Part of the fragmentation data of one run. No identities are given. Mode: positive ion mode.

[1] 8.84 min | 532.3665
strong (>30%): 532.3641
weak (<5%): 232.1836 318.8000

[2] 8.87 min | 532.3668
strong (>30%): 532.3656
medium (5-30%): 531.3902

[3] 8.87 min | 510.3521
strong (>30%): 510.3516
weak (<5%): 184.8898 256.2692

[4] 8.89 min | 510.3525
strong (>30%): 510.3527
weak (<5%): 184.8872

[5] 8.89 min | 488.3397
strong (>30%): 488.3365
medium (5-30%): 184.8918

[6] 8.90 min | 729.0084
strong (>30%): 729.0083
medium (5-30%): 725.4859 725.8426 726.1689
weak (<5%): 726.4582 726.5048 727.4607

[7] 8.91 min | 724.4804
strong (>30%): 724.4700 724.9785
medium (5-30%): 723.0051 723.4921 724.3956

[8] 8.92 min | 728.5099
strong (>30%): 728.5098
medium (5-30%): 725.5005 725.8373 726.1804
weak (<5%): 337.1124 366.1228 724.9775 726.5156

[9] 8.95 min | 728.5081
strong (>30%): 728.5060
medium (5-30%): 725.8391
weak (<5%): 233.1190 724.9905 725.4194 725.5058 726.1785 726.4952

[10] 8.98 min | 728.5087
strong (>30%): 728.5080
medium (5-30%): 337.1075
weak (<5%): 338.1090 725.5052 725.8409 726.1771 726.5292 726.8419

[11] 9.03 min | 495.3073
strong (>30%): 495.3057
medium (5-30%): 184.8897 318.7955
weak (<5%): 289.7928

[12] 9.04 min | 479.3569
strong (>30%): 479.3565
medium (5-30%): 477.3432
weak (<5%): 184.8872

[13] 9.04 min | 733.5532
strong (>30%): 733.5530
medium (5-30%): 730.0164
weak (<5%): 730.5189 731.4837

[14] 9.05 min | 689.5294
strong (>30%): 689.5248
medium (5-30%): 297.0269
weak (<5%): 184.8914 225.0401 284.8174 298.0266 315.0372 687.4456

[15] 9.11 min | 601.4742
strong (>30%): 601.4730
weak (<5%): 284.8175

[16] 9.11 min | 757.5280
strong (>30%): 757.5268
weak (<5%): 184.8927 284.8223 337.1051

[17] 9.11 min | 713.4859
strong (>30%): 713.4826
medium (5-30%): 195.1543 389.2570
weak (<5%): 284.8099

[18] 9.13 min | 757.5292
strong (>30%): 757.5296
weak (<5%): 184.8904 284.8091 447.3022 754.5012

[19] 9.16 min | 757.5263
strong (>30%): 757.5283
weak (<5%): 184.0738

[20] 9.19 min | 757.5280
strong (>30%): 757.5275
medium (5-30%): 756.5182 757.0230
weak (<5%): 757.8792

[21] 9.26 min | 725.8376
strong (>30%): 725.8377
medium (5-30%): 723.5334

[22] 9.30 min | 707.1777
strong (>30%): 707.1777
weak (<5%): 184.0742 223.0627 281.0547 299.0610 301.0648 355.0729 356.0757 357.0701 358.0755 361.0283 365.1382 372.1011 373.1005

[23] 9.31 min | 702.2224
strong (>30%): 223.0661 267.0033 299.0640 341.0205 355.0736 356.0744 371.1004
medium (5-30%): 147.0659 281.0522 285.0136 357.0674 359.0324 360.0393 429.0909

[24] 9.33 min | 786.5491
strong (>30%): 786.5496
weak (<5%): 184.0720

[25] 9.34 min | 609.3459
strong (>30%): 607.3314 609.3442
weak (<5%): 207.0307

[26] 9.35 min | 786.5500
strong (>30%): 786.5497
weak (<5%): 184.0757 184.8877 284.8131 783.6260 784.5489

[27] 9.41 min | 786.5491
strong (>30%): 786.5488 787.0487
medium (5-30%): 785.5392 786.0405
weak (<5%): 785.6149 786.3553 786.4332 786.8829

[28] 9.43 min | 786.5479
strong (>30%): 786.5488
weak (<5%): 783.5961

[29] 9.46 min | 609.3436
strong (>30%): 607.3284 609.3470
weak (<5%): 184.8897 355.0775

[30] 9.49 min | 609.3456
strong (>30%): 607.3262 609.3490
medium (5-30%): 162.9082 337.1106

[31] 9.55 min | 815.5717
strong (>30%): 815.5688
weak (<5%): 337.1041

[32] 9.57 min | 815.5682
strong (>30%): 815.5689
weak (<5%): 117.0923 284.8144 505.3357 738.5241 813.5621

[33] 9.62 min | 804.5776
strong (>30%): 115.0763 117.0913 157.1038 157.1224 175.1340 233.1750 389.2535 447.2981 505.3375 563.3816 621.4233 679.4667 737.5059 795.5535

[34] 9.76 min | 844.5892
strong (>30%): 844.5889
weak (<5%): 284.8155 337.1111

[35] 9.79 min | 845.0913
strong (>30%): 845.0907
medium (5-30%): 843.5814
weak (<5%): 117.0901 783.1852

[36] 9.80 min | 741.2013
strong (>30%): 147.0659 149.0466 221.0856 281.0532 299.0615 341.0210 359.0351
medium (5-30%): 207.0324 282.0557 342.0185 355.0706 360.0318 361.0327 415.0387

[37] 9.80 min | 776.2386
strong (>30%): 223.0641 341.0226 355.0725
medium (5-30%): 225.0481 267.0021 281.0514 285.0125 299.0661 343.0169 356.0717 357.0707 359.0305 371.1018 429.0889

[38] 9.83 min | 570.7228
strong (>30%): 570.7216 571.0553
medium (5-30%): 570.0477 570.3882

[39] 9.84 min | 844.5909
strong (>30%): 844.5886
weak (<5%): 117.0919 337.1084 447.2936 842.5712

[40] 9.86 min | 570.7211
strong (>30%): 570.7220
medium (5-30%): 307.1083

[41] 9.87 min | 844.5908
strong (>30%): 844.5891
weak (<5%): 190.9010 338.1063 563.3837 621.4198

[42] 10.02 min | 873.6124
strong (>30%): 873.6079
weak (<5%): 190.9054

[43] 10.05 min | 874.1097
strong (>30%): 874.1111
medium (5-30%): 872.5987
weak (<5%): 117.0899 190.9046

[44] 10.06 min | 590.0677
strong (>30%): 590.0683
weak (<5%): 175.0677 233.1193 263.1696 328.1814 337.1067 563.3892

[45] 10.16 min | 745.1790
strong (>30%): 745.1860
medium (5-30%): 190.9041 337.1046
weak (<5%): 281.0492

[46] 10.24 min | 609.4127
strong (>30%): 607.3274 609.4138
medium (5-30%): 117.9601 223.0661 355.0680 356.0706

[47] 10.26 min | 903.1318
strong (>30%): 903.1359
medium (5-30%): 901.6268
weak (<5%): 621.4172

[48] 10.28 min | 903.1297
strong (>30%): 903.1328
medium (5-30%): 901.6271
weak (<5%): 337.1077 901.1445

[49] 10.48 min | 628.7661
strong (>30%): 628.7611
medium (5-30%): 117.9615 223.0597 355.0679
weak (<5%): 149.0461 207.0285

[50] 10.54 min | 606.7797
strong (>30%): 99.0791 115.9646 117.0879 117.9618 157.1222 175.1346 266.9951

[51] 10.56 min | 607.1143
strong (>30%): 87.0426 117.0887 175.1318 605.3145 605.4259

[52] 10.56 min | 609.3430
strong (>30%): 607.3288 609.3452
medium (5-30%): 99.0800 115.0757 117.0905 117.9568 175.1333 355.0731 389.2579
weak (<5%): 87.0444 108.0859 115.9627 157.1206 267.0016

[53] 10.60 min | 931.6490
strong (>30%): 931.6497
weak (<5%): 117.0888 186.1230 563.3780 679.4677 737.5074 795.5433 853.5865

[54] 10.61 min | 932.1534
strong (>30%): 932.1513
weak (<5%): 117.0877

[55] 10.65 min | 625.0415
strong (>30%): 622.0319
medium (5-30%): 540.0087 623.0347
weak (<5%): 393.9723 455.9893 475.9960 477.9924 558.0198

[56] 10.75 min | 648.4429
strong (>30%): 337.1077 648.4445
medium (5-30%): 115.9622 338.1166

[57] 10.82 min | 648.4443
strong (>30%): 648.4445
medium (5-30%): 337.1087
weak (<5%): 115.9627 117.9569 119.9543 175.1321 204.0881 247.0460 329.1775 338.1128 371.2352 409.2702 447.2866 621.4149

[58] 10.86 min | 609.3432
strong (>30%): 607.3284 609.3431
medium (5-30%): 117.9582
weak (<5%): 115.9630 285.0182

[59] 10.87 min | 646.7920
strong (>30%): 204.0953 307.1004 337.1043 447.2998 496.3345
medium (5-30%): 115.9622 117.0928 117.9539 409.2770 409.7698 438.2856 505.3375 565.9534 603.4023

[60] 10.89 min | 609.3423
strong (>30%): 607.3235 609.3421
medium (5-30%): 117.9596
weak (<5%): 285.0110

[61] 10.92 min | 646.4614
strong (>30%): 115.9649 117.0897 174.0713 337.1044 350.2132 409.2699 438.2845 447.2942 467.3175 563.3777 633.1697

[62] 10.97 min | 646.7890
strong (>30%): 115.0741 117.9582 337.1073 380.7548 467.8133

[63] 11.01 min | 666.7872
strong (>30%): 666.7850
medium (5-30%): 117.9598 119.9549 664.4754

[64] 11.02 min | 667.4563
strong (>30%): 667.4575
weak (<5%): 99.0807 119.9511 447.2980 648.4482

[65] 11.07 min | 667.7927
strong (>30%): 667.7921
weak (<5%): 117.9618 158.9849 365.1371 438.2928 447.2880

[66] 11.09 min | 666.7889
strong (>30%): 666.7874
medium (5-30%): 115.9627 506.3306 663.4717 664.7969

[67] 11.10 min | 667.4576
strong (>30%): 667.4579
weak (<5%): 117.9577 438.2893 525.4349 648.1976

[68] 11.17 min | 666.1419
strong (>30%): 389.2555 467.3173 545.3803 621.4238 662.4829 663.4876

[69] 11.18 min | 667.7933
strong (>30%): 667.4584 667.7928 668.1287
weak (<5%): 666.7818 667.1220 668.0252 668.2331

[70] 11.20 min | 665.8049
strong (>30%): 313.1967 383.1483 389.2536 467.3148 495.2691 496.2684 496.3388 551.3289 552.3365 607.3992 663.4694
medium (5-30%): 409.2669 553.3594 661.2291

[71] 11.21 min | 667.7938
strong (>30%): 667.7934
weak (<5%): 467.3120 552.3299

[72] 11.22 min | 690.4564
strong (>30%): 687.4492
medium (5-30%): 667.4561 667.7939 668.1349 668.4623 686.4459 687.1413 688.4515
weak (<5%): 64.9786 330.8485 669.1339 686.7949

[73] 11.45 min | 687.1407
strong (>30%): 687.1403
weak (<5%): 685.4427

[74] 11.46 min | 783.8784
strong (>30%): 783.8819
medium (5-30%): 782.1951
weak (<5%): 90.9752 226.9477 686.8206 687.1472 781.2081

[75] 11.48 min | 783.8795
strong (>30%): 783.8794
medium (5-30%): 226.9522 782.2035
weak (<5%): 158.9632 218.9221 686.8117 687.1312 781.1967

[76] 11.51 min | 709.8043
strong (>30%): 686.8041 687.1409 687.4754
medium (5-30%): 158.9634 216.9254 365.1396 366.1365 687.8118 688.1486 706.4828 707.1719 707.4807 708.1689
weak (<5%): 226.9489

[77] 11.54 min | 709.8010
strong (>30%): 686.8044 687.1393 687.4744
medium (5-30%): 226.9514 365.1411 687.8086 706.1505 706.4921 706.8277 707.1827 708.1730
weak (<5%): 140.0675 688.4875

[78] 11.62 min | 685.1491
strong (>30%): 90.9771 129.9856 175.1320 216.9224 354.9014 409.2700 438.2862 438.7760 467.7986 496.3327 681.8007 682.4688 682.5662

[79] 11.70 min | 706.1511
strong (>30%): 706.1500
medium (5-30%): 158.9644 226.9535 365.1395 686.8068 687.1438 687.4712
weak (<5%): 90.9759 129.9850 135.0014 265.9636 687.8146 688.1539 704.4578

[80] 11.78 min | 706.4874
strong (>30%): 706.4880
weak (<5%): 90.9750 129.9890 158.9644 175.1347 200.9515 226.9516 337.1006 365.1403 438.2864 686.8046 687.1411 687.4815 704.4719

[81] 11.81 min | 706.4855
strong (>30%): 706.4858
weak (<5%): 129.9873 158.9629 186.1279 200.9573 226.9510 337.1025 355.0779 365.1377 467.3127 496.3365 687.1473

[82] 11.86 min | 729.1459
strong (>30%): 706.1537 706.4873 706.8207
medium (5-30%): 158.9650 200.9530 226.9513 685.4346 707.1563 707.4877 707.8224 725.5082 725.8313
weak (<5%): 129.9888

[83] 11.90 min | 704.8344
strong (>30%): 158.9628 226.9525
medium (5-30%): 129.9883 265.9619 365.1310 632.9353 701.2471 701.8129

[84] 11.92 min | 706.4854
strong (>30%): 706.4859
weak (<5%): 158.9632 226.9511 365.1353

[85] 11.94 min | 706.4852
strong (>30%): 706.4848
weak (<5%): 226.9499 365.1361

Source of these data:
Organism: Homo sapiens
MS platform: maXis
Preparation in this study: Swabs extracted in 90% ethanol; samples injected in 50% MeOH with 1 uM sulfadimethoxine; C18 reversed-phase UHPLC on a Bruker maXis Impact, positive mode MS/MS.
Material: vaginal swab
Clinical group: pregnant
Treatment: after probiotic supplement
Method: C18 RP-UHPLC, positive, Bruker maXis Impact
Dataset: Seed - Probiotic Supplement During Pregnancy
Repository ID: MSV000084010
